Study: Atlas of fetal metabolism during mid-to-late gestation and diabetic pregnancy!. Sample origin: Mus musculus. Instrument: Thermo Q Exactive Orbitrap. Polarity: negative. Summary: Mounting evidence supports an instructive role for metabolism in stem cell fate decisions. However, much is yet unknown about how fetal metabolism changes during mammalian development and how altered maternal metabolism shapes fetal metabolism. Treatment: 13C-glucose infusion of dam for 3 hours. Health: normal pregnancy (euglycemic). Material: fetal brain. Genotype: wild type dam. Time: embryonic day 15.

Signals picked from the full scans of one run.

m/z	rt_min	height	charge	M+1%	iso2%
574.6832	18.92	8.4e4	-	-	-
498.7075	18.92	8.2e4	-	-	-
460.7516	18.92	7.9e4	-	-	-
538.7256	18.92	7.8e4	1	23	29
159.9637	18.92	7.7e4	-	-	-
498.7719	18.92	7.1e4	-	-	-
638.6813	18.92	6.9e4	-	-	-
432.7357	18.92	6.2e4	-	-	-
202.9001	18.92	6.0e4	-	-	-
266.0096	18.92	5.9e4	-	-	-
100.9630	18.92	5.8e4	-	-	-
514.6811	18.92	5.8e4	-	-	-
598.6633	18.92	5.8e4	-	-	-
522.7516	18.92	5.2e4	-	-	-
392.7827	18.92	4.9e4	-	-	-
141.9531	18.92	4.3e4	-	-	-
598.7277	18.92	4.3e4	-	-	-
401.7822	18.92	4.0e4	-	-	-
576.6811	18.92	3.9e4	-	-	-
222.0195	18.92	3.8e4	-	-	-
734.5766	18.92	3.8e4	-	-	-
660.6636	18.92	3.7e4	-	-	-
676.6365	18.92	3.7e4	1	59	88
698.6194	18.92	3.5e4	-	-	-
796.5769	18.92	3.4e4	-	-	-
210.8805	18.92	3.4e4	-	-	-
114.9786	18.92	3.3e4	-	-	-
150.9454	18.92	3.3e4	-	-	-
276.8939	18.92	3.2e4	-	-	-
280.8489	18.92	3.1e4	-	-	-
578.6852	18.92	3.1e4	-	-	-
714.5927	18.92	3.1e4	-	-	-
138.9833	18.92	2.8e4	-	-	-
509.7306	18.92	2.8e4	-	-	-
614.6366	18.92	2.8e4	-	-	-
138.9899	18.92	2.8e4	-	-	-
636.6194	18.92	2.7e4	-	-	-
736.6397	18.92	2.7e4	-	-	-
818.5579	18.92	2.5e4	-	-	-
686.6282	18.92	2.5e4	-	-	-
220.9724	18.92	2.2e4	-	-	-
194.9354	18.92	2.2e4	-	-	-
552.6746	18.92	2.1e4	-	-	-
220.9254	18.92	2.0e4	-	-	-
836.5305	18.92	2.0e4	-	-	-
180.9506	18.92	1.5e4	-	-	-
141.9720	18.98	2.1e5	-	-	-
161.0023	18.98	9.9e4	-	-	-
72.9846	18.98	9.0e4	-	-	-
476.7256	18.98	8.4e4	-	-	-
156.9380	18.98	8.1e4	-	-	-
116.9661	18.98	7.7e4	-	-	-
674.6389	18.98	7.6e4	-	-	-
116.9486	18.98	6.8e4	-	-	-
198.9778	18.98	6.2e4	-	-	-
203.9069	18.98	5.8e4	-	-	-
236.9559	18.98	5.5e4	-	-	-
154.9647	18.98	5.4e4	-	-	-
696.6207	18.98	5.1e4	-	-	-
196.9244	18.98	5.1e4	-	-	-
72.9762	18.98	4.8e4	-	-	-
340.8283	18.98	4.4e4	-	-	-
182.9090	18.98	4.2e4	-	-	-
634.6205	18.98	3.6e4	-	-	-
236.9030	18.98	3.6e4	-	-	-
500.7699	18.98	3.5e4	-	-	-
160.9339	18.98	3.2e4	-	-	-
154.9367	18.98	3.1e4	-	-	-
566.6959	18.98	3.0e4	-	-	-
497.7407	18.98	2.5e4	-	-	-
760.6192	18.98	2.4e4	-	-	-
160.9200	18.98	2.3e4	-	-	-
96.0092	18.98	2.1e4	-	-	-
200.8969	18.98	2.1e4	-	-	-
140.0178	18.98	2.1e4	-	-	-
190.8905	18.98	1.8e4	-	-	-
194.9478	19.04	1.1e5	-	-	-
183.0284	19.04	8.3e4	-	-	-
74.9724	19.04	3.3e4	-	-	-
185.0261	19.04	2.9e4	-	-	-
627.6638	19.04	2.9e4	-	-	-
238.8838	19.04	2.9e4	-	-	-
758.6207	19.04	2.8e4	-	-	-
220.9273	19.04	2.4e4	-	-	-
125.9582	19.04	1.8e4	-	-	-
116.9729	19.09	1.9e5	-	-	-
116.9747	19.09	8.2e4	-	-	-
72.9620	19.09	7.7e4	-	-	-
72.9749	19.09	7.0e4	-	-	-
160.9719	19.09	6.3e4	-	-	-
116.9395	19.09	5.4e4	-	-	-
198.9369	19.09	4.4e4	-	-	-
182.9963	19.09	3.6e4	-	-	-
160.9756	19.09	2.8e4	-	-	-
577.6862	19.09	2.7e4	-	-	-
774.5953	19.09	1.9e4	-	-	-
95.0031	19.09	1.7e4	-	-	-
184.9884	19.15	3.0e4	-	-	-
160.9280	19.15	3.0e4	-	-	-
872.4876	19.15	1.8e4	-	-	-
158.9358	19.15	1.7e4	-	-	-
116.9455	19.21	1.2e5	-	-	-
182.9548	19.21	8.5e4	-	-	-
243.9794	19.21	3.6e4	-	-	-
161.0034	19.21	2.7e4	-	-	-
874.4855	19.21	1.4e4	-	-	-
116.9760	19.27	3.2e4	-	-	-
105.9343	19.33	2.8e4	-	-	-
178.9018	19.38	1.4e4	-	-	-
534.7083	19.44	1.7e4	-	-	-
184.9513	19.55	2.5e4	-	-	-
634.6661	19.55	1.6e4	-	-	-
730.6082	19.55	1.3e4	-	-	-
396.7946	19.61	2.1e4	-	-	-
370.8033	19.67	2.1e4	-	-	-
470.7596	19.67	1.6e4	-	-	-
496.7529	19.67	1.5e4	-	-	-
182.8979	19.72	7.5e4	-	-	-
294.8503	19.72	2.4e4	-	-	-
336.8077	19.72	1.9e4	-	-	-
498.7361	19.72	1.6e4	-	-	-
392.7729	19.72	1.5e4	-	-	-
256.8947	19.72	1.3e4	-	-	-
182.9355	19.78	8.4e4	-	-	-
254.8618	19.84	4.7e4	-	-	-
298.8755	19.84	3.1e4	-	-	-
184.9340	19.84	2.6e4	-	-	-
94.9690	19.84	1.9e4	-	-	-
380.8210	19.84	1.8e4	-	-	-
324.8547	19.84	1.5e4	-	-	-
343.9576	19.84	1.5e4	-	-	-
304.8683	19.90	5.2e4	-	-	-
278.8765	19.90	3.0e4	-	-	-
376.7980	19.90	2.2e4	-	-	-
184.9682	19.90	1.7e4	-	-	-
266.8917	19.90	1.6e4	-	-	-
364.8471	19.90	1.3e4	-	-	-
426.8069	19.90	1.3e4	-	-	-
182.8953	19.96	5.9e4	-	-	-
210.9248	19.96	5.4e4	-	-	-
216.9298	19.96	4.4e4	-	-	-
382.8166	19.96	3.8e4	-	-	-
360.8238	19.96	2.4e4	-	-	-
320.8327	19.96	2.2e4	-	-	-
222.9094	19.96	2.2e4	-	-	-
386.8250	19.96	1.4e4	-	-	-
256.8622	19.96	1.4e4	-	-	-
442.7677	19.96	1.3e4	-	-	-
338.8434	19.96	1.3e4	-	-	-
326.8501	20.01	7.6e4	-	-	-
182.9550	20.01	7.1e4	-	-	-
366.8424	20.01	2.5e4	-	-	-
182.9963	20.01	2.4e4	-	-	-
448.7875	20.01	2.2e4	-	-	-
250.9177	20.01	2.2e4	-	-	-
352.8391	20.01	1.5e4	-	-	-
426.7937	20.01	1.5e4	-	-	-
174.9167	20.01	1.4e4	-	-	-
192.9145	20.01	1.3e4	-	-	-
270.8921	20.07	5.6e4	-	-	-
344.8503	20.07	2.4e4	-	-	-
330.8584	20.07	2.3e4	-	-	-
282.9020	20.07	2.3e4	-	-	-
327.9837	20.07	1.4e4	-	-	-
287.9915	20.07	1.4e4	-	-	-
238.8879	20.13	5.2e4	-	-	-
123.9449	20.13	2.0e4	-	-	-
304.8594	20.13	1.6e4	-	-	-
292.8740	20.13	1.6e4	-	-	-
432.8140	20.13	1.5e4	-	-	-
240.8887	20.13	1.4e4	-	-	-
310.8839	20.13	1.4e4	-	-	-
120.9707	20.19	1.9e5	-	-	-
244.9047	20.19	1.1e5	-	-	-
182.8977	20.19	7.0e4	-	-	-
310.8763	20.19	4.6e4	-	-	-
370.8512	20.19	3.0e4	-	-	-
322.8698	20.19	1.5e4	-	-	-
118.0075	20.19	1.4e4	-	-	-
103.9974	20.19	1.3e4	-	-	-
182.9800	20.25	2.6e4	-	-	-
350.8688	20.25	1.9e4	-	-	-
392.8323	20.25	1.7e4	-	-	-
94.9819	20.25	1.3e4	-	-	-
476.8153	20.25	1.3e4	-	-	-
182.9921	20.31	4.6e4	-	-	-
288.8942	20.31	2.6e4	-	-	-
184.9890	20.36	2.4e4	-	-	-
316.8914	20.36	1.3e4	-	-	-
183.0300	20.48	5.4e4	-	-	-
171.9587	20.54	1.5e4	-	-	-
140.9765	20.65	8.8e4	-	-	-
122.9660	20.71	2.0e5	-	-	-
178.9741	20.71	2.5e4	-	-	-
134.9840	20.77	5.8e4	-	-	-
254.9181	20.83	1.5e5	-	-	-
254.9298	20.83	2.1e4	-	-	-
75.0072	20.94	2.3e5	-	-	-
183.0280	20.94	6.3e4	-	-	-
332.8950	20.94	4.3e4	-	-	-
